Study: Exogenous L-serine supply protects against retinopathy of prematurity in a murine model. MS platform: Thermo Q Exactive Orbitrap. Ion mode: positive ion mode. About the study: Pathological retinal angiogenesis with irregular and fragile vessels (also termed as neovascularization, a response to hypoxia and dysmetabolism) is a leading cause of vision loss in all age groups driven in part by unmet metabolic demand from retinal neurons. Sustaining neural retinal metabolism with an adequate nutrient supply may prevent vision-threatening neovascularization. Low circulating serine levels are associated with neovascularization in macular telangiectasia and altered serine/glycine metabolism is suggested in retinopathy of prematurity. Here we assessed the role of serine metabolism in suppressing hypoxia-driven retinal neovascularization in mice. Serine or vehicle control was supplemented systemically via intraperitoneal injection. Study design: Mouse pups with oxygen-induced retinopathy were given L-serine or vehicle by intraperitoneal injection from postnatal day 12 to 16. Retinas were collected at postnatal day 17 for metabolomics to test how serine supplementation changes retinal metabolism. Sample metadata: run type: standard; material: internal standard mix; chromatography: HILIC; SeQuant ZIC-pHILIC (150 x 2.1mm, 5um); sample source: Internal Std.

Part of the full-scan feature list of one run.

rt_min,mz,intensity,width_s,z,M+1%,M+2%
16.64,781.692,1.1e4,13,-,-,-
16.64,540.743,1.0e4,15,-,-,-
16.64,74.109,9.1e3,11,-,-,-
16.64,759.711,9.0e3,13,-,-,-
16.64,224.987,8.1e3,44,-,-,-
16.64,540.732,7.4e3,16,-,-,-
16.64,562.725,7.1e3,17,-,-,-
16.64,160.144,7.0e3,34,-,-,-
16.64,243.206,6.5e3,62,-,-,-
16.64,112.076,6.3e3,85,-,-,-
16.64,905.892,6.2e3,15,-,-,-
16.66,340.865,4.9e4,29,-,-,-
16.66,360.905,4.5e4,29,-,-,-
16.66,524.768,4.0e4,19,-,-,-
16.66,502.786,3.8e4,15,-,-,-
16.66,754.756,2.2e4,8,-,-,-
16.66,546.750,1.6e4,24,-,-,-
16.66,359.946,1.4e4,20,-,-,-
16.66,258.929,1.1e4,16,-,-,-
16.66,78.363,7.3e3,60,-,-,-
16.66,177.057,7.2e3,30,-,-,-
16.66,280.859,6.8e3,20,-,-,-
16.66,364.901,6.4e3,23,-,-,-
16.66,225.195,6.4e3,33,-,-,-
16.66,142.086,6.1e3,44,-,-,-
16.68,307.945,1.8e4,27,-,-,-
16.68,115.075,8.4e3,238,-,-,-
16.68,138.055,8.1e3,78,-,-,-
16.68,311.261,7.6e3,26,-,-,-
16.68,258.109,7.0e3,24,-,-,-
16.68,207.158,6.7e3,9,-,-,-
16.68,299.161,6.7e3,12,-,-,-
16.68,204.086,6.2e3,26,-,-,-
16.70,185.117,9.5e3,166,-,-,-
16.70,224.048,7.9e3,202,-,-,-
16.70,382.315,7.5e3,13,-,-,-
16.70,354.139,7.2e3,15,-,-,-
16.70,200.127,7.1e3,37,-,-,-
16.70,200.073,6.9e3,63,-,-,-
16.70,83.086,6.4e3,22,-,-,-
16.70,283.011,6.1e3,15,-,-,-
16.73,174.972,5.2e4,426,-,-,-
16.73,224.044,1.3e4,191,-,-,-
16.73,131.118,1.2e4,38,-,-,-
16.73,225.041,8.4e3,66,-,-,-
16.73,195.087,8.2e3,38,-,-,-
16.73,276.107,7.1e3,64,-,-,-
16.73,258.975,6.9e3,172,-,-,-
16.73,204.014,6.2e3,66,-,-,-
16.75,78.985,7.2e3,15,-,-,-
16.75,200.008,7.0e3,124,-,-,-
16.77,198.987,2.3e4,370,-,-,-
16.77,190.126,9.2e3,56,-,-,-
16.77,382.887,8.0e3,37,-,-,-
16.77,337.889,7.7e3,23,-,-,-
16.77,98.060,7.0e3,24,-,-,-
16.77,164.136,6.6e3,216,-,-,-
16.77,144.065,6.3e3,33,-,-,-
16.79,300.843,5.9e4,37,-,-,-
16.79,322.825,1.9e4,51,-,-,-
16.79,257.954,1.2e4,21,-,-,-
16.79,210.097,9.6e3,57,-,-,-
16.79,147.076,8.8e3,24,-,-,-
16.79,356.838,8.4e3,26,-,-,-
16.79,244.190,8.4e3,235,-,-,-
16.79,262.050,8.2e3,22,-,-,-
16.79,363.842,7.1e3,29,-,-,-
16.79,442.878,6.8e3,15,-,-,-
16.79,235.169,6.4e3,35,-,-,-
16.81,347.144,7.8e3,34,-,-,-
16.81,292.120,6.9e3,51,-,-,-
16.84,125.076,7.6e3,45,-,-,-
16.84,179.977,7.0e3,152,-,-,-
16.86,199.985,1.5e4,261,-,-,-
16.86,286.113,1.2e4,38,-,-,-
16.86,228.145,9.1e3,8,-,-,-
16.86,120.066,7.1e3,60,-,-,-
16.86,433.330,7.0e3,85,-,-,-
16.88,304.123,2.8e4,25,-,-,-
16.88,372.150,1.7e4,31,-,-,-
16.88,362.846,1.7e4,42,-,-,-
16.88,252.125,1.0e4,206,-,-,-
16.88,325.896,9.8e3,33,-,-,-
16.91,306.851,4.0e4,57,-,-,-
16.91,222.024,8.7e3,74,-,-,-
16.91,287.236,6.8e3,48,-,-,-
16.91,157.028,6.6e3,18,-,-,-
16.93,130.061,8.1e3,158,-,-,-
16.93,320.242,7.7e3,458,-,-,-
16.93,280.263,6.3e3,43,-,-,-
16.95,120.081,9.9e3,55,-,-,-
16.95,328.833,8.1e3,52,-,-,-
16.95,204.043,7.6e3,71,-,-,-
16.98,137.107,6.9e3,117,-,-,-
16.98,78.364,6.6e3,36,-,-,-
17.00,137.046,7.8e3,338,-,-,-
17.00,203.138,7.8e3,49,-,-,-
17.00,191.073,7.2e3,23,-,-,-
17.02,180.044,6.3e3,19,-,-,-
17.05,144.950,2.7e4,41,-,-,-
17.05,174.160,1.4e4,75,-,-,-
17.07,242.641,1.7e4,21,-,-,-
17.07,153.091,6.2e3,23,-,-,-
17.09,83.050,8.2e3,570,-,-,-
17.11,336.914,3.1e4,15,-,-,-
17.11,319.888,1.3e4,15,-,-,-
17.11,341.869,1.2e4,11,-,-,-
17.14,242.105,6.2e3,32,-,-,-
17.16,138.091,6.6e3,67,-,-,-
17.18,184.180,6.8e3,34,-,-,-
17.25,105.074,6.9e3,48,-,-,-
17.25,264.954,6.9e3,22,-,-,-
17.25,159.112,6.5e3,125,-,-,-
17.30,102.128,4.6e4,156,-,-,-
17.30,226.091,8.5e3,494,-,-,-
17.30,294.876,6.5e3,12,-,-,-
17.32,252.996,7.1e3,41,-,-,-
17.34,125.090,7.4e3,81,-,-,-
17.39,83.086,6.6e3,18,-,-,-
17.39,279.101,6.6e3,67,-,-,-
17.41,391.960,8.8e3,228,-,-,-
17.44,117.102,2.1e4,230,-,-,-
17.44,96.012,9.7e3,307,-,-,-
17.46,141.051,1.0e4,453,-,-,-
17.46,382.315,6.8e3,54,-,-,-
17.46,136.112,6.8e3,95,-,-,-
17.48,184.060,7.7e3,223,-,-,-
17.48,300.884,6.7e3,8,-,-,-
17.48,195.087,6.6e3,22,-,-,-
17.48,304.247,6.5e3,25,-,-,-
17.50,288.202,6.1e3,43,-,-,-
17.53,225.195,6.7e3,48,-,-,-
17.55,188.175,8.7e3,343,-,-,-
17.55,191.073,7.7e3,131,-,-,-
17.57,247.108,5.6e4,103,-,-,-
17.66,433.330,7.1e3,69,-,-,-
17.69,142.948,2.9e4,293,-,-,-
17.69,75.056,6.9e3,82,-,-,-
17.69,399.346,6.2e3,48,-,-,-
17.71,246.155,1.0e4,193,-,-,-
17.71,248.111,6.4e3,7,-,-,-
17.76,204.014,7.2e3,55,-,-,-
17.78,225.094,1.2e4,210,-,-,-
17.78,240.990,8.7e3,188,-,-,-
17.78,293.062,6.6e3,23,-,-,-
17.80,264.036,9.7e3,249,-,-,-
17.80,137.107,6.3e3,169,-,-,-
17.80,140.021,6.1e3,32,-,-,-
17.85,81.070,8.1e3,215,-,-,-
17.85,103.087,6.7e3,63,-,-,-
17.87,190.050,1.6e4,206,-,-,-
17.87,118.032,7.2e3,160,-,-,-
17.89,164.128,3.2e4,18,-,-,-
17.89,251.176,6.1e3,7,-,-,-
17.89,300.884,6.1e3,26,-,-,-
17.92,122.008,8.1e3,443,-,-,-
17.92,78.363,6.6e3,10,-,-,-
17.92,142.086,6.5e3,43,-,-,-
17.92,135.101,6.2e3,32,-,-,-
17.94,74.085,1.3e4,123,-,-,-
17.94,212.094,1.0e4,246,-,-,-
17.94,134.117,8.3e3,25,-,-,-
17.96,144.950,2.7e4,55,-,-,-
17.96,184.180,8.7e3,128,-,-,-
17.96,175.972,6.4e3,56,-,-,-
17.96,313.912,6.2e3,15,-,-,-
17.96,75.056,6.1e3,22,-,-,-
17.98,74.072,1.9e4,37,-,-,-
17.98,221.897,7.7e3,256,-,-,-
18.01,123.055,3.2e4,39,-,-,-
18.01,72.045,7.1e3,44,-,-,-
18.05,146.948,1.3e4,97,-,-,-
18.05,274.273,6.6e3,29,-,-,-
18.05,105.074,6.3e3,83,-,-,-
18.05,225.195,6.3e3,95,-,-,-
18.08,265.034,6.9e3,63,-,-,-
18.10,298.902,1.3e4,267,-,-,-
18.10,331.063,7.6e3,48,-,-,-
18.12,255.097,1.5e4,19,-,-,-
18.15,349.074,4.1e4,209,-,-,-
18.15,299.019,6.3e3,54,-,-,-
18.17,324.845,1.1e4,282,-,-,-
18.17,439.141,8.0e3,205,-,-,-
18.17,107.086,6.2e3,39,-,-,-
18.19,240.997,2.3e4,202,-,-,-
18.19,251.031,7.0e3,12,-,-,-
18.19,288.202,6.9e3,33,-,-,-
18.19,124.112,6.3e3,63,-,-,-
18.24,81.070,7.5e3,12,-,-,-
18.24,72.045,6.3e3,37,-,-,-
18.26,115.087,7.1e3,32,-,-,-
18.26,150.026,6.2e3,30,-,-,-
18.26,97.040,6.1e3,72,-,-,-
18.26,298.929,6.1e3,76,-,-,-
18.31,146.948,1.1e4,26,-,-,-
18.31,99.092,7.9e3,65,-,-,-
18.31,265.111,7.9e3,48,-,-,-
18.31,161.092,6.8e3,122,-,-,-
18.33,78.364,7.5e3,32,-,-,-
18.33,148.096,6.1e3,32,-,-,-
18.35,74.108,1.2e4,113,-,-,-
18.35,222.024,7.5e3,66,-,-,-
18.40,156.961,1.1e4,275,-,-,-
18.42,371.162,7.1e3,11,-,-,-
18.44,152.091,4.0e4,118,-,-,-
18.44,235.060,3.5e4,281,-,-,-
18.44,73.065,6.6e3,18,-,-,-
18.47,220.925,3.8e4,288,-,-,-
18.47,145.013,2.7e4,59,-,-,-
18.47,217.950,9.2e3,175,-,-,-
18.47,138.055,6.8e3,128,-,-,-
18.47,200.073,6.3e3,65,-,-,-
18.47,304.247,6.3e3,50,-,-,-
18.49,94.065,7.7e3,117,-,-,-
18.51,294.876,9.5e3,74,-,-,-
18.51,137.046,6.2e3,18,-,-,-
18.54,147.112,8.8e3,297,-,-,-
18.54,138.091,6.9e3,85,-,-,-
18.54,83.086,6.1e3,30,-,-,-
18.56,78.985,7.7e3,107,-,-,-
18.58,179.063,8.4e3,238,-,-,-
18.58,122.071,7.9e3,203,-,-,-
18.58,104.088,7.7e3,26,-,-,-
18.63,105.954,4.6e4,29,-,-,-
18.63,240.000,3.2e4,259,-,-,-
18.63,145.108,1.5e4,19,-,-,-
18.63,311.261,6.7e3,111,-,-,-
18.67,144.950,2.7e4,28,-,-,-
18.67,274.931,1.5e4,232,-,-,-
18.67,140.021,6.7e3,47,-,-,-
18.70,69.034,7.7e3,256,-,-,-
18.72,145.014,2.3e4,17,-,-,-
18.72,221.149,9.5e3,15,-,-,-
18.72,264.040,6.3e3,144,-,-,-
18.74,105.954,4.8e4,40,-,-,-
18.74,276.920,1.9e4,226,-,-,-
18.74,396.915,1.3e4,217,-,-,-
18.74,74.085,1.3e4,37,-,-,-
18.74,286.041,9.9e3,238,-,-,-
18.74,134.117,6.7e3,94,-,-,-
18.74,354.925,6.7e3,10,-,-,-
18.74,132.047,6.5e3,51,-,-,-
18.77,364.836,1.9e4,14,-,-,-
18.77,388.341,1.1e4,63,-,-,-
18.77,399.346,6.8e3,54,-,-,-
18.79,342.854,3.5e4,12,-,-,-
18.79,109.076,1.4e4,47,-,-,-
18.79,236.899,9.4e3,193,-,-,-
18.79,386.818,7.5e3,10,-,-,-
18.79,192.159,6.8e3,18,-,-,-
18.79,200.004,6.1e3,47,-,-,-
18.83,218.015,8.2e3,100,-,-,-
18.83,182.165,6.1e3,7,-,-,-
18.83,150.112,6.1e3,19,-,-,-
18.86,118.032,6.9e3,52,-,-,-
18.86,464.372,6.6e3,12,-,-,-
18.88,296.045,9.4e3,216,-,-,-
18.90,125.090,7.8e3,115,-,-,-
18.90,357.146,6.1e3,14,-,-,-
18.93,78.364,6.3e3,26,-,-,-
18.95,220.990,1.5e4,232,-,-,-
18.97,221.907,6.1e3,45,-,-,-
19.02,122.008,6.6e3,16,-,-,-
19.04,126.102,1.6e4,45,-,-,-
19.09,144.950,2.6e4,16,-,-,-
19.09,146.948,1.3e4,56,-,-,-
19.09,252.996,7.0e3,44,-,-,-
19.09,107.086,6.1e3,26,-,-,-
19.13,365.104,1.2e4,125,-,-,-
19.13,78.985,6.7e3,14,-,-,-
19.15,189.159,1.0e4,166,-,-,-
19.15,178.902,7.8e3,33,-,-,-
19.15,243.206,7.2e3,95,-,-,-
19.15,153.091,6.5e3,54,-,-,-
19.20,276.107,6.4e3,102,-,-,-
19.20,368.882,6.2e3,23,-,-,-
19.25,110.060,6.2e3,26,-,-,-
19.27,294.972,1.3e4,221,-,-,-
19.27,318.938,7.4e3,131,-,-,-
19.27,156.102,6.6e3,129,-,-,-
19.27,215.157,6.1e3,51,-,-,-
19.29,222.024,7.1e3,63,-,-,-
19.29,98.060,6.7e3,43,-,-,-
19.31,185.117,7.7e3,182,-,-,-
19.34,198.943,1.9e4,236,-,-,-
19.36,116.002,3.2e4,471,-,-,-
19.36,282.047,1.7e4,206,-,-,-
19.36,365.048,1.5e4,202,-,-,-
19.36,314.268,7.3e3,47,-,-,-
19.38,144.951,2.5e4,12,-,-,-
19.38,149.013,2.1e4,609,-,-,-
19.38,239.997,9.2e3,230,-,-,-
19.38,122.008,6.8e3,23,-,-,-
19.38,73.065,6.7e3,51,-,-,-
19.38,265.034,6.7e3,65,-,-,-
19.38,150.055,6.4e3,18,-,-,-
19.41,74.109,1.1e4,11,-,-,-
19.43,120.102,1.2e4,28,-,-,-
19.43,259.190,6.4e3,85,-,-,-
19.50,216.035,1.1e4,291,-,-,-
19.50,78.363,6.8e3,54,-,-,-
19.55,105.954,4.5e4,18,-,-,-
19.55,277.089,2.5e4,271,-,-,-
19.55,195.087,6.8e3,120,-,-,-
19.57,293.062,7.5e3,223,-,-,-
19.59,282.051,1.0e4,199,-,-,-
19.59,299.019,7.3e3,41,-,-,-
19.61,132.047,8.9e3,102,-,-,-
19.61,112.039,7.5e3,26,-,-,-
19.61,81.070,7.3e3,234,-,-,-
19.64,314.885,6.9e3,80,-,-,-
19.66,433.330,8.0e3,144,-,-,-
19.68,307.027,3.2e4,278,-,-,-
19.68,316.978,3.1e4,213,-,-,-
19.68,299.963,1.3e4,232,-,-,-
19.68,218.149,8.4e3,21,-,-,-
19.68,293.115,7.8e3,7,-,-,-
19.68,163.075,7.4e3,296,-,-,-
19.68,225.195,6.9e3,52,-,-,-
19.71,315.300,1.3e4,264,-,-,-
19.71,205.154,1.1e4,45,-,-,-
19.71,352.908,8.8e3,217,-,-,-
19.75,359.025,1.2e4,191,-,-,-
19.75,172.169,6.7e3,16,-,-,-
19.77,200.008,8.3e3,158,-,-,-
19.77,288.202,7.0e3,92,-,-,-
19.77,138.091,6.5e3,85,-,-,-
19.80,283.044,1.4e4,206,-,-,-
19.80,420.318,9.2e3,218,-,-,-
19.80,259.122,6.7e3,27,-,-,-
19.80,258.975,6.3e3,63,-,-,-
19.84,259.190,6.9e3,43,-,-,-
19.91,120.081,8.0e3,70,-,-,-
19.91,274.273,6.5e3,96,-,-,-
19.93,332.952,1.1e4,220,-,-,-
19.93,198.970,8.3e3,168,-,-,-
19.93,313.912,7.0e3,80,-,-,-
19.93,221.897,6.8e3,49,-,-,-
19.93,200.004,6.4e3,70,-,-,-
19.93,252.911,6.1e3,21,-,-,-
19.96,105.954,4.4e4,51,-,-,-
19.96,144.951,2.5e4,23,-,-,-
19.98,74.086,1.2e4,16,-,-,-
19.98,97.065,7.8e3,228,-,-,-
20.00,322.847,9.0e3,223,-,-,-
20.00,87.094,7.5e3,49,-,-,-
20.02,116.082,2.6e4,22,-,-,-
20.02,253.945,2.4e4,209,-,-,-
20.02,279.011,2.0e4,245,-,-,-
20.02,285.007,8.1e3,223,-,-,-
20.05,86.111,2.6e4,56,-,-,-
20.05,137.046,6.3e3,16,-,-,-
20.05,187.144,6.2e3,102,-,-,-
20.05,279.101,6.1e3,14,-,-,-
20.07,241.031,1.5e4,239,-,-,-
20.09,145.133,6.4e3,67,-,-,-
20.12,144.950,2.6e4,7,-,-,-
20.12,86.082,2.5e4,7,-,-,-
20.12,74.085,1.2e4,14,-,-,-
20.14,324.146,7.2e3,63,-,-,-
20.16,368.882,6.2e3,29,-,-,-
20.21,297.021,5.1e4,249,-,-,-
20.21,123.040,2.8e4,496,-,-,-
20.21,208.990,1.3e4,125,-,-,-
20.21,139.050,9.1e3,385,-,-,-
20.23,254.974,4.4e4,226,-,-,-
20.23,277.981,1.5e4,208,-,-,-
20.23,242.105,7.3e3,66,-,-,-
20.25,74.086,9.3e3,14,-,-,-
20.25,290.905,6.9e3,151,-,-,-
20.28,337.948,7.7e3,81,-,-,-
20.28,274.273,6.3e3,7,-,-,-
20.32,86.082,1.9e4,23,-,-,-
20.32,196.954,1.2e4,228,-,-,-
20.32,225.041,8.1e3,234,-,-,-
20.35,78.363,7.2e3,110,-,-,-
20.35,88.465,6.1e3,186,-,-,-
20.37,76.076,1.7e4,62,-,-,-
20.37,130.933,1.1e4,212,-,-,-
20.39,145.013,2.6e4,85,-,-,-
20.41,356.290,1.3e4,171,-,-,-
20.41,290.867,7.1e3,74,-,-,-
20.41,153.091,6.3e3,25,-,-,-
20.41,73.065,6.1e3,32,-,-,-
20.46,144.950,2.4e4,23,-,-,-
20.46,235.169,7.6e3,140,-,-,-
20.48,101.071,1.4e4,25,-,-,-
20.48,171.959,1.0e4,235,-,-,-
20.48,75.056,7.4e3,29,-,-,-
20.48,258.975,6.9e3,5,-,-,-
20.48,382.315,6.9e3,170,-,-,-
20.50,145.014,2.2e4,7,-,-,-
20.50,275.927,2.2e4,235,-,-,-
20.50,316.284,8.2e3,177,-,-,-
20.50,98.060,6.9e3,102,-,-,-
20.50,200.997,6.6e3,18,-,-,-
20.50,175.972,6.6e3,106,-,-,-
20.50,94.930,6.3e3,27,-,-,-
20.53,179.063,8.4e3,126,-,-,-
20.53,399.346,6.7e3,11,-,-,-
